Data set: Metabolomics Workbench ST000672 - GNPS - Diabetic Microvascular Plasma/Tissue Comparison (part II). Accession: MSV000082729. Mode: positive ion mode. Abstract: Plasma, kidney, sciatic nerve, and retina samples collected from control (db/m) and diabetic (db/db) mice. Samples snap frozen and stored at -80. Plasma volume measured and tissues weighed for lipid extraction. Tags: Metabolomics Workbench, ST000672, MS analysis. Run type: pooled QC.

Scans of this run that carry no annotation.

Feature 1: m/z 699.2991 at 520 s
M/Z | Relative intensity
147.066 | 19
207.032 | 40
208.032 | 20
221.084 | 100
222.085 | 49
281.051 | 39
282.052 | 26
295.103 | 65
296.104 | 55
369.122 | 57
370.122 | 71
443.141 | 6
444.140 | 12
682.227 | 41

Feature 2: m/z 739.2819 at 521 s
M/Z | Relative intensity
59.064 | 74
338.197 | 42
412.241 | 38
413.221 | 15
413.257 | 100
426.825 | 16
427.335 | 70
607.558 | 19
608.575 | 47
679.510 | 33
680.499 | 20
721.602 | 20
722.639 | 31
737.020 | 41

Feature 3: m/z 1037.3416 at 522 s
M/Z | Relative intensity
59.062 | 1
88.111 | 1
312.987 | 1
387.975 | 2
413.266 | 100
461.951 | 2
594.943 | 2
647.559 | 86
725.051 | 5
725.573 | 2
943.759 | 2
977.455 | 2
1037.342 | 74

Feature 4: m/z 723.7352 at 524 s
M/Z | Relative intensity
88.112 | 2
323.226 | 58
341.238 | 2
341.306 | 2
369.355 | 3
370.352 | 3
379.251 | 8
397.265 | 3
580.359 | 2
607.379 | 2
607.502 | 2
663.523 | 100
706.506 | 27
723.739 | 5

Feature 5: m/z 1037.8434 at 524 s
M/Z | Relative intensity
301.140 | 1
413.267 | 100
647.560 | 83
1037.838 | 77

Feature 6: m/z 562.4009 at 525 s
M/Z | Relative intensity
88.112 | 30
562.399 | 100

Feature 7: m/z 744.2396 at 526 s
M/Z | Relative intensity
207.034 | 20
221.086 | 19
281.049 | 19
295.101 | 13
341.310 | 21
369.105 | 11
369.125 | 10
369.331 | 11
608.566 | 31
635.590 | 10
709.621 | 32
709.645 | 100
727.649 | 10
744.247 | 43

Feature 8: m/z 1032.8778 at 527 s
M/Z | Relative intensity
113.133 | 2
149.023 | 15
167.034 | 4
261.147 | 3
279.159 | 7
341.306 | 15
391.285 | 100
408.310 | 3
607.567 | 47
625.578 | 3
642.603 | 30
1032.887 | 24

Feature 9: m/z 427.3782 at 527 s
M/Z | Relative intensity
89.064 | 14
101.109 | 25
139.105 | 18
171.083 | 29
178.997 | 100
185.116 | 85
185.132 | 20
268.981 | 25
268.995 | 25
315.246 | 66
326.962 | 41

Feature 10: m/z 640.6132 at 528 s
M/Z | Relative intensity
250.159 | 3
266.291 | 3
267.284 | 6
285.297 | 5
339.268 | 3
341.295 | 7
356.394 | 2
566.908 | 3
594.924 | 6
594.944 | 6
604.622 | 7
605.551 | 29
607.565 | 21
622.641 | 100

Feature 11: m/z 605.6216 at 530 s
M/Z | Relative intensity
119.024 | 22
605.615 | 100

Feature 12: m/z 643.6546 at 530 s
M/Z | Relative intensity
267.269 | 4
268.272 | 3
341.305 | 36
342.309 | 40
606.633 | 5
607.567 | 11
608.568 | 100
609.602 | 8
609.995 | 10
610.198 | 7
610.367 | 20
610.558 | 8
610.768 | 2
626.579 | 8

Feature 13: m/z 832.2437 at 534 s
M/Z | Relative intensity
147.066 | 3
207.032 | 3
221.085 | 11
267.000 | 5
281.052 | 20
341.019 | 8
355.071 | 49
400.986 | 3
415.038 | 8
429.090 | 11
503.108 | 10
577.127 | 5
815.215 | 3
832.240 | 100

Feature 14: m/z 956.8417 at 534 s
M/Z | Relative intensity
566.598 | 16
578.523 | 9
603.517 | 9
607.564 | 13
621.477 | 10
621.523 | 10
639.501 | 11
644.547 | 100
645.055 | 34
647.551 | 15
665.530 | 9
811.591 | 12
896.557 | 12
939.734 | 14

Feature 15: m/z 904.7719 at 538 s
M/Z | Relative intensity
88.113 | 84
184.073 | 14
293.212 | 23
575.503 | 38
577.519 | 60
589.486 | 17
605.480 | 71
613.484 | 37
631.492 | 100
851.717 | 14
853.729 | 40
869.720 | 43
887.575 | 27
887.735 | 21

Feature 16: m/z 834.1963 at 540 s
M/Z | Relative intensity
221.085 | 33
281.052 | 49
282.053 | 23
283.050 | 26
341.019 | 18
355.071 | 100
356.072 | 65
357.069 | 84
417.037 | 16
429.090 | 18
431.089 | 23
503.109 | 15
505.107 | 27
579.126 | 16

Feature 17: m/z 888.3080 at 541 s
M/Z | Relative intensity
74.099 | 10
261.219 | 5
460.959 | 6
571.484 | 4
573.492 | 5
575.495 | 5
597.480 | 6
597.501 | 4
601.519 | 3
787.592 | 15
787.618 | 4
828.560 | 5
853.730 | 67
888.299 | 100

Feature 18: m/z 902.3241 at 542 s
M/Z | Relative intensity
88.113 | 23
575.511 | 1
603.531 | 1
814.613 | 1
815.673 | 1
815.697 | 1
842.536 | 1
867.749 | 1
902.313 | 100

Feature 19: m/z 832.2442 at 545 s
M/Z | Relative intensity
147.066 | 1
207.032 | 2
221.085 | 6
266.999 | 3
281.052 | 12
341.019 | 5
355.071 | 33
400.986 | 1
415.038 | 4
429.090 | 6
503.109 | 6
577.127 | 3
815.215 | 2
832.242 | 100

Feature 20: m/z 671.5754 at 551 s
M/Z | Relative intensity
341.305 | 13
342.309 | 13
369.338 | 15
370.340 | 17
635.597 | 3
636.602 | 100
654.610 | 3
671.573 | 2

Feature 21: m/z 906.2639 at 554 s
M/Z | Relative intensity
147.065 | 1
207.032 | 2
221.084 | 7
266.999 | 2
281.051 | 8
295.102 | 3
341.019 | 10
355.070 | 22
400.983 | 2
415.036 | 3
429.089 | 31
503.107 | 3
889.229 | 3
906.259 | 100

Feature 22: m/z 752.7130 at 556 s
M/Z | Relative intensity
88.114 | 55
89.115 | 13
100.113 | 67
323.222 | 10
324.230 | 18
352.251 | 7
352.280 | 10
361.276 | 9
362.228 | 7
483.381 | 11
636.528 | 12
692.495 | 10
692.564 | 100
711.350 | 7

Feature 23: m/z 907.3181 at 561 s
M/Z | Relative intensity
207.033 | 13
221.085 | 34
222.086 | 14
281.053 | 37
282.053 | 20
295.105 | 13
341.020 | 38
342.021 | 27
355.072 | 78
356.072 | 58
429.090 | 100
430.092 | 94
504.110 | 15
890.237 | 19

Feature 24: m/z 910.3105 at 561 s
M/Z | Relative intensity
221.085 | 23
281.052 | 21
283.050 | 22
343.017 | 30
355.071 | 45
356.072 | 39
357.070 | 68
358.070 | 25
429.090 | 44
430.090 | 50
431.088 | 100
432.089 | 48
433.087 | 40
893.231 | 24

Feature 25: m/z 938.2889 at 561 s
M/Z | Relative intensity
335.254 | 2
341.018 | 3
430.095 | 3
593.446 | 3
619.433 | 3
619.477 | 18
621.489 | 4
643.455 | 2
902.726 | 3
903.742 | 3
920.788 | 2
921.705 | 6
921.782 | 2
938.298 | 100

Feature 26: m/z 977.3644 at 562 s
M/Z | Relative intensity
88.113 | 100
89.116 | 7

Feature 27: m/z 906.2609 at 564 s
M/Z | Relative intensity
147.066 | 1
207.033 | 2
221.085 | 5
266.999 | 1
281.053 | 6
295.105 | 2
341.019 | 8
355.072 | 17
400.986 | 1
415.039 | 2
429.091 | 24
503.111 | 2
889.238 | 2
906.263 | 100

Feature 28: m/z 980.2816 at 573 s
M/Z | Relative intensity
147.065 | 2
207.032 | 2
221.085 | 7
266.999 | 1
281.052 | 15
295.104 | 3
341.019 | 8
355.071 | 15
369.124 | 2
415.038 | 5
429.090 | 23
503.109 | 19
963.255 | 4
980.279 | 100

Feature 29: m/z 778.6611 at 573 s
M/Z | Relative intensity
193.015 | 4
209.010 | 2
221.049 | 23
237.040 | 4
461.294 | 8
473.330 | 30
489.321 | 2
491.335 | 3
713.578 | 3
725.606 | 9
743.624 | 100
760.640 | 3
761.640 | 11
778.656 | 73

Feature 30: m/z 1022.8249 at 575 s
M/Z | Relative intensity
59.063 | 100
1020.035 | 18
